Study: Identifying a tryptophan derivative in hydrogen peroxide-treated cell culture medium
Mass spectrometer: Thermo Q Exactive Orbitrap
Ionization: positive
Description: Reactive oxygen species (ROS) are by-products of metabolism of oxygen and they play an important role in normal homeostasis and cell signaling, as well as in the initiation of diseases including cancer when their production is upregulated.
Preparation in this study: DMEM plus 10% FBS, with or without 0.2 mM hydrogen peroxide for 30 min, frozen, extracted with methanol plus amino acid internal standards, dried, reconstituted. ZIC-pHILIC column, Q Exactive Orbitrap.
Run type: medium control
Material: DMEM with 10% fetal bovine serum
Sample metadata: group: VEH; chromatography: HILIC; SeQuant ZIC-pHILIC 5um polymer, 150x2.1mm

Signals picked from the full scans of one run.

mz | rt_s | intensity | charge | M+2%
124.087 | 10 | 2.1e5 | - | -
88.113 | 10 | 8.9e4 | - | -
230.138 | 10 | 5.9e4 | - | -
74.109 | 10 | 5.8e4 | - | -
111.092 | 10 | 5.3e4 | - | -
154.122 | 10 | 4.4e4 | - | -
103.076 | 10 | 4.2e4 | - | -
116.107 | 10 | 3.8e4 | - | -
230.174 | 10 | 3.7e4 | - | -
83.075 | 10 | 3.3e4 | - | -
612.180 | 10 | 2.6e4 | - | -
234.184 | 10 | 2.6e4 | - | -
193.143 | 12 | 4.0e4 | - | -
168.123 | 12 | 3.9e4 | - | -
213.148 | 12 | 3.8e4 | - | -
252.180 | 12 | 2.8e4 | - | -
216.159 | 14 | 5.2e4 | - | -
130.159 | 15 | 2.5e5 | 1 | -
202.143 | 15 | 2.0e5 | 1 | -
167.106 | 15 | 1.8e5 | 1 | -
151.096 | 15 | 8.2e4 | - | -
181.122 | 15 | 4.2e4 | - | -
199.132 | 15 | 3.2e4 | - | -
195.137 | 15 | 2.7e4 | - | -
123.055 | 17 | 1.2e5 | - | -
536.164 | 17 | 9.8e4 | 1 | 24
185.117 | 17 | 8.7e4 | - | -
299.109 | 17 | 4.0e4 | - | -
97.040 | 17 | 2.9e4 | - | -
202.179 | 17 | 2.8e4 | - | -
228.231 | 18 | 6.0e4 | 1 | -
153.091 | 18 | 3.5e4 | - | -
213.159 | 18 | 3.2e4 | - | -
102.092 | 19 | 2.7e5 | - | -
86.061 | 19 | 1.1e5 | - | -
188.127 | 19 | 3.9e4 | - | -
405.198 | 19 | 3.6e4 | 1 | -
76.040 | 19 | 3.1e4 | - | -
186.185 | 19 | 3.0e4 | - | -
102.055 | 21 | 8.3e4 | - | -
168.946 | 21 | 4.8e4 | - | -
180.159 | 21 | 3.8e4 | - | -
95.086 | 21 | 3.8e4 | - | -
111.081 | 21 | 3.2e4 | - | -
109.102 | 21 | 2.8e4 | - | -
320.242 | 21 | 2.7e4 | - | -
107.967 | 21 | 2.7e4 | - | -
97.065 | 22 | 4.0e4 | - | -
234.917 | 22 | 3.1e4 | - | -
187.126 | 25 | 6.1e4 | - | -
199.169 | 25 | 3.6e4 | - | -
327.007 | 25 | 3.0e4 | - | -
85.040 | 28 | 3.0e4 | - | -
81.045 | 33 | 5.3e4 | - | -
84.045 | 34 | 3.5e4 | - | -
662.499 | 40 | 3.8e4 | - | -
304.247 | 43 | 3.3e4 | - | -
212.152 | 44 | 3.2e4 | - | -
127.073 | 47 | 3.7e4 | - | -
261.120 | 47 | 3.6e4 | - | -
212.040 | 56 | 2.9e4 | - | -
364.268 | 58 | 3.1e4 | - | -
256.058 | 65 | 4.2e4 | - | -
85.077 | 69 | 7.3e4 | - | -
292.074 | 69 | 3.2e4 | - | -
233.914 | 72 | 4.9e4 | - | -
362.180 | 79 | 3.4e5 | - | -
144.927 | 83 | 8.4e4 | - | -
145.985 | 86 | 6.4e4 | - | -
137.082 | 87 | 7.0e4 | - | -
151.098 | 87 | 3.1e4 | - | -
212.040 | 91 | 4.0e4 | - | -
186.123 | 99 | 2.9e4 | - | -
235.912 | 101 | 4.2e4 | - | -
212.038 | 105 | 4.0e4 | - | -
73.077 | 108 | 2.8e5 | - | -
101.071 | 108 | 1.9e5 | - | -
84.056 | 108 | 1.4e5 | - | -
140.082 | 108 | 1.2e5 | - | -
87.056 | 108 | 5.7e4 | - | -
117.066 | 108 | 3.3e4 | - | -
98.072 | 109 | 3.4e5 | - | -
149.082 | 109 | 3.2e4 | - | -
122.071 | 110 | 1.3e5 | - | -
137.082 | 110 | 7.5e4 | - | -
151.098 | 110 | 3.3e4 | - | -
396.915 | 128 | 2.7e4 | - | -
162.984 | 131 | 4.7e4 | - | -
212.151 | 132 | 4.0e4 | - | -
400.886 | 133 | 5.0e4 | - | -
164.067 | 135 | 7.5e4 | - | -
130.966 | 136 | 4.1e4 | - | -
139.018 | 137 | 1.6e5 | - | -
123.040 | 137 | 8.2e4 | - | -
97.992 | 137 | 4.7e4 | - | -
164.981 | 137 | 2.7e4 | - | -
322.909 | 139 | 3.0e4 | - | -
190.107 | 140 | 5.7e4 | - | -
78.956 | 140 | 3.3e4 | - | -
193.094 | 141 | 7.8e4 | - | -
139.050 | 141 | 6.4e4 | - | -
250.050 | 144 | 9.6e4 | - | -
172.116 | 144 | 5.9e4 | - | -
91.030 | 145 | 3.1e4 | - | -
214.090 | 147 | 3.5e5 | 1 | -
239.138 | 147 | 2.1e5 | - | -
212.149 | 147 | 7.3e4 | - | -
313.175 | 147 | 3.6e4 | - | -
339.288 | 149 | 1.4e5 | 1 | -
884.542 | 149 | 1.0e5 | 1 | -
212.151 | 149 | 6.7e4 | - | -
277.127 | 149 | 4.9e4 | - | -
426.320 | 149 | 3.0e4 | - | -
790.557 | 150 | 3.6e5 | 1 | 18
448.217 | 150 | 1.7e5 | - | -
648.629 | 150 | 1.6e5 | 1 | 38
838.558 | 150 | 1.3e5 | 1 | -
902.573 | 150 | 8.1e4 | - | -
212.039 | 150 | 8.0e4 | - | -
194.084 | 150 | 8.0e4 | - | -
383.217 | 150 | 5.8e4 | - | -
788.544 | 150 | 5.5e4 | 1 | -
584.524 | 150 | 5.4e4 | - | -
812.542 | 150 | 4.9e4 | - | -
836.541 | 150 | 4.9e4 | - | -
313.273 | 150 | 4.6e4 | - | -
433.780 | 150 | 4.2e4 | - | -
412.305 | 150 | 4.1e4 | - | -
647.616 | 150 | 3.9e4 | - | -
814.558 | 150 | 3.6e4 | - | -
387.288 | 150 | 3.0e4 | - | -
386.276 | 150 | 3.0e4 | - | -
612.556 | 152 | 1.5e5 | 1 | 35
369.351 | 152 | 1.2e5 | - | -
634.540 | 152 | 1.0e5 | 1 | -
762.526 | 152 | 9.1e4 | 1 | -
688.587 | 152 | 6.9e4 | - | -
726.538 | 152 | 5.9e4 | - | -
620.597 | 152 | 5.0e4 | - | -
640.588 | 152 | 4.7e4 | - | -
690.602 | 152 | 4.4e4 | - | -
347.226 | 152 | 3.8e4 | - | -
159.157 | 152 | 3.6e4 | - | -
887.561 | 152 | 3.5e4 | - | -
538.518 | 154 | 3.5e5 | 1 | 16
663.453 | 154 | 2.8e5 | 1 | -
904.589 | 154 | 1.7e5 | 1 | 34
660.555 | 154 | 1.5e5 | 1 | -
362.297 | 154 | 1.5e5 | 2 | -
638.571 | 154 | 1.3e5 | - | -
702.542 | 154 | 1.1e5 | - | -
540.425 | 154 | 1.1e5 | - | -
376.312 | 154 | 8.5e4 | - | -
400.243 | 154 | 8.0e4 | - | -
627.534 | 154 | 7.7e4 | - | -
644.560 | 154 | 7.4e4 | - | -
363.237 | 154 | 7.3e4 | - | -
646.577 | 154 | 6.8e4 | - | -
444.404 | 154 | 6.6e4 | - | -
758.221 | 154 | 6.3e4 | 1 | -
194.153 | 154 | 5.2e4 | - | -
876.558 | 154 | 5.1e4 | - | -
722.510 | 154 | 4.9e4 | - | -
642.436 | 154 | 4.7e4 | - | -
834.599 | 155 | 3.5e5 | 1 | -
814.632 | 155 | 2.9e5 | 1 | 28
836.615 | 155 | 2.7e5 | 1 | -
702.212 | 155 | 2.2e5 | 1 | 35
750.542 | 155 | 2.2e5 | 1 | -
744.554 | 155 | 2.0e5 | 1 | -
566.550 | 155 | 1.8e5 | 1 | -
752.559 | 155 | 1.6e5 | 1 | -
638.336 | 155 | 1.6e5 | 1 | -
776.231 | 155 | 1.5e5 | 1 | 52
721.593 | 155 | 1.4e5 | 1 | -
730.573 | 155 | 1.3e5 | 1 | -
814.686 | 155 | 1.3e5 | - | -
540.461 | 155 | 1.0e5 | - | -
766.536 | 155 | 9.4e4 | 1 | -
351.242 | 155 | 9.2e4 | - | -
646.612 | 155 | 8.2e4 | - | -
682.362 | 155 | 8.1e4 | - | -
362.986 | 155 | 8.0e4 | - | -
510.487 | 155 | 7.8e4 | - | -
850.249 | 155 | 7.6e4 | - | -
483.646 | 155 | 7.1e4 | - | -
568.456 | 155 | 7.1e4 | - | -
532.354 | 155 | 7.0e4 | - | -
290.188 | 155 | 5.9e4 | - | -
568.492 | 155 | 5.9e4 | - | -
749.530 | 155 | 5.8e4 | - | -
610.539 | 155 | 5.7e4 | - | -
68.800 | 155 | 5.1e4 | - | -
816.590 | 155 | 5.1e4 | - | -
389.587 | 155 | 5.0e4 | - | -
724.526 | 157 | 3.4e5 | 1 | 16
774.599 | 157 | 3.3e5 | 1 | 22
637.304 | 157 | 3.2e5 | 1 | -
832.583 | 157 | 2.6e5 | 1 | -
768.553 | 157 | 2.4e5 | 1 | -
750.617 | 157 | 2.3e5 | 1 | 40
628.194 | 157 | 2.2e5 | 1 | 31
818.604 | 157 | 2.2e5 | 1 | -
554.175 | 157 | 2.2e5 | 1 | -
820.618 | 157 | 2.1e5 | 1 | -
732.589 | 157 | 2.0e5 | 1 | -
294.860 | 157 | 1.8e5 | 3 | -
720.552 | 157 | 1.5e5 | 1 | 34
690.542 | 157 | 1.4e5 | 1 | -
520.367 | 157 | 1.3e5 | - | -
465.440 | 157 | 1.1e5 | - | -
419.315 | 157 | 1.1e5 | - | -
371.442 | 157 | 1.1e5 | - | -
380.190 | 157 | 1.0e5 | - | -
429.372 | 157 | 9.9e4 | - | -
724.603 | 157 | 9.0e4 | - | -
496.377 | 157 | 8.7e4 | - | -
350.206 | 157 | 8.1e4 | - | -
334.478 | 157 | 7.6e4 | - | -
764.558 | 157 | 7.5e4 | - | -
804.551 | 157 | 7.3e4 | - | -
704.557 | 157 | 7.2e4 | - | -
785.651 | 157 | 6.5e4 | - | -
741.592 | 157 | 4.5e4 | - | -
453.404 | 159 | 3.3e5 | 1 | -
772.585 | 159 | 3.1e5 | 1 | -
256.850 | 159 | 2.8e5 | 3 | -
742.573 | 159 | 2.6e5 | 1 | -
437.409 | 159 | 2.4e5 | 1 | -
738.580 | 159 | 2.3e5 | 1 | -
480.156 | 159 | 2.0e5 | - | -
441.787 | 159 | 1.8e5 | 2 | -
489.226 | 159 | 1.4e5 | - | -
409.378 | 159 | 1.2e5 | - | -
371.100 | 159 | 1.1e5 | - | -
94.920 | 159 | 8.9e4 | - | -
487.296 | 159 | 8.4e4 | - | -
447.346 | 159 | 7.7e4 | - | -
460.293 | 159 | 7.6e4 | - | -
794.567 | 159 | 7.1e4 | - | -
790.573 | 159 | 7.0e4 | - | -
780.633 | 159 | 6.9e4 | - | -
402.335 | 159 | 6.9e4 | - | -
800.652 | 159 | 6.8e4 | - | -
740.521 | 159 | 6.8e4 | - | -
778.573 | 159 | 6.3e4 | - | -
710.551 | 161 | 3.6e5 | 1 | 47
716.557 | 161 | 3.5e5 | 1 | -
780.552 | 161 | 3.4e5 | 1 | -
796.619 | 161 | 3.3e5 | 1 | -
718.537 | 161 | 3.2e5 | 1 | -
756.553 | 161 | 3.2e5 | 1 | -
506.253 | 161 | 3.1e5 | 1 | -
384.771 | 161 | 3.1e5 | 2 | -
101.060 | 161 | 3.0e5 | - | -
244.190 | 161 | 3.0e5 | - | -
452.321 | 161 | 2.8e5 | - | -
73.077 | 161 | 2.8e5 | - | -
813.683 | 161 | 2.6e5 | - | -
794.626 | 161 | 2.3e5 | 1 | -
387.278 | 161 | 2.2e5 | - | -
820.641 | 161 | 2.1e5 | 1 | 36
440.408 | 161 | 2.0e5 | - | -
678.506 | 161 | 2.0e5 | 1 | 81
692.559 | 161 | 1.7e5 | 1 | -
754.536 | 161 | 1.4e5 | 1 | -
297.082 | 161 | 1.2e5 | - | -
463.129 | 161 | 1.2e5 | - | -
371.447 | 161 | 1.1e5 | - | -
748.526 | 161 | 1.1e5 | - | -
811.666 | 161 | 1.1e5 | - | -
728.558 | 161 | 1.0e5 | - | -
758.604 | 161 | 9.7e4 | 1 | -
420.331 | 161 | 9.1e4 | - | -
468.440 | 161 | 9.1e4 | - | -
184.073 | 161 | 8.7e4 | - | -
800.616 | 161 | 8.2e4 | - | -
778.537 | 161 | 8.1e4 | - | -
682.519 | 161 | 7.8e4 | - | -
740.557 | 161 | 7.2e4 | - | -
272.687 | 161 | 7.0e4 | - | -
728.522 | 161 | 6.7e4 | - | -
393.297 | 161 | 6.5e4 | - | -
750.581 | 161 | 6.2e4 | - | -
714.563 | 161 | 5.7e4 | - | -
716.521 | 161 | 5.5e4 | - | -
776.558 | 161 | 5.5e4 | - | -
226.180 | 163 | 3.3e5 | - | -
504.336 | 163 | 2.4e5 | 1 | -
389.110 | 163 | 2.2e5 | - | -
449.264 | 163 | 2.1e5 | - | -
355.367 | 163 | 1.9e5 | - | -
616.461 | 163 | 1.5e5 | - | -
477.296 | 163 | 1.5e5 | 1 | -
209.153 | 163 | 1.5e5 | - | -
399.250 | 163 | 1.4e5 | - | -
692.521 | 163 | 1.0e5 | - | -
468.388 | 163 | 9.8e4 | - | -
83.050 | 163 | 9.5e4 | - | -
387.309 | 163 | 9.3e4 | - | -
674.504 | 163 | 8.0e4 | - | -
675.542 | 163 | 7.2e4 | - | -
676.490 | 163 | 7.0e4 | - | -
452.393 | 163 | 6.7e4 | - | -
399.357 | 163 | 6.6e4 | - | -
780.589 | 163 | 6.4e4 | - | -
422.253 | 163 | 5.6e4 | - | -
436.398 | 165 | 3.1e5 | - | -
701.558 | 165 | 2.1e5 | 1 | -
223.063 | 165 | 2.0e5 | - | -
396.310 | 165 | 1.7e5 | - | -
327.271 | 165 | 1.3e5 | - | -
740.590 | 165 | 1.3e5 | - | -
449.148 | 165 | 9.6e4 | - | -
419.372 | 165 | 9.5e4 | - | -
406.137 | 165 | 9.5e4 | - | -
550.232 | 165 | 9.1e4 | - | -
384.252 | 165 | 8.8e4 | - | -
534.253 | 165 | 8.6e4 | - | -
702.506 | 165 | 8.3e4 | - | -
342.299 | 165 | 7.8e4 | - | -
386.195 | 165 | 7.6e4 | - | -
512.415 | 165 | 7.5e4 | - | -
815.690 | 165 | 7.0e4 | - | -
369.346 | 167 | 3.4e5 | - | -
348.289 | 167 | 3.4e5 | 1 | -
299.257 | 167 | 2.6e5 | - | -
405.289 | 167 | 2.2e5 | 1 | -
298.310 | 167 | 2.0e5 | - | -
397.378 | 167 | 2.0e5 | - | -
340.284 | 167 | 1.8e5 | - | -
401.340 | 167 | 1.6e5 | - | -
417.356 | 167 | 1.6e5 | - | -
316.284 | 167 | 1.3e5 | - | -
325.200 | 167 | 1.2e5 | - | -
296.294 | 167 | 1.1e5 | - | -
315.174 | 167 | 1.1e5 | - | -
336.310 | 167 | 1.0e5 | - | -
379.283 | 167 | 1.0e5 | - | -
482.404 | 167 | 9.3e4 | - | -
394.351 | 167 | 9.1e4 | - | -
360.346 | 167 | 9.0e4 | - | -
792.610 | 167 | 8.1e4 | - | -
368.152 | 167 | 8.0e4 | - | -
406.351 | 167 | 7.5e4 | - | -
346.273 | 167 | 7.5e4 | - | -
556.441 | 167 | 7.4e4 | - | -
418.242 | 167 | 7.2e4 | - | -
404.336 | 167 | 7.2e4 | - | -
334.309 | 167 | 6.4e4 | - | -
273.224 | 168 | 3.1e5 | - | -
391.340 | 168 | 3.0e5 | - | -
295.190 | 168 | 2.5e5 | - | -
326.211 | 168 | 2.2e5 | - | -
327.007 | 168 | 2.1e5 | - | -
286.237 | 168 | 2.0e5 | - | -
314.304 | 168 | 2.0e5 | - | -
558.420 | 168 | 1.9e5 | - | -
416.227 | 168 | 1.8e5 | - | -
345.184 | 168 | 1.5e5 | - | -
129.055 | 168 | 1.4e5 | - | -
446.227 | 168 | 1.4e5 | - | -
318.190 | 168 | 1.3e5 | - | -
380.336 | 168 | 1.2e5 | - | -
294.278 | 168 | 1.1e5 | - | -
111.044 | 168 | 1.1e5 | - | -
329.152 | 168 | 1.1e5 | - | -
174.086 | 168 | 9.8e4 | - | -
424.362 | 168 | 9.4e4 | - | -
332.279 | 168 | 8.4e4 | - | -
440.357 | 168 | 7.9e4 | - | -
345.232 | 168 | 7.0e4 | - | -
349.226 | 168 | 6.9e4 | - | -
399.227 | 168 | 6.4e4 | - | -
312.231 | 168 | 6.3e4 | - | -
484.383 | 168 | 6.3e4 | - | -
118.065 | 170 | 3.3e5 | - | -
359.163 | 170 | 3.3e5 | 1 | -
256.263 | 170 | 3.2e5 | - | -
277.179 | 170 | 3.0e5 | - | -
271.226 | 170 | 2.8e5 | - | -
295.226 | 170 | 2.8e5 | - | -
297.242 | 170 | 2.4e5 | - | -
298.273 | 170 | 2.1e5 | - | -
221.117 | 170 | 2.1e5 | - | -
330.263 | 170 | 2.0e5 | - | -
320.257 | 170 | 1.5e5 | - | -
288.252 | 170 | 1.5e5 | - | -
147.065 | 170 | 1.4e5 | - | -
161.096 | 170 | 1.4e5 | - | -
277.215 | 170 | 1.3e5 | - | -
321.169 | 170 | 1.1e5 | - | -
262.143 | 170 | 1.1e5 | - | -
332.118 | 170 | 1.1e5 | - | -
241.179 | 170 | 1.0e5 | - | -
314.268 | 170 | 9.5e4 | - | -
281.247 | 170 | 9.4e4 | - | -
350.325 | 170 | 9.4e4 | - | -
203.106 | 170 | 9.1e4 | - | -
307.153 | 170 | 8.9e4 | - | -
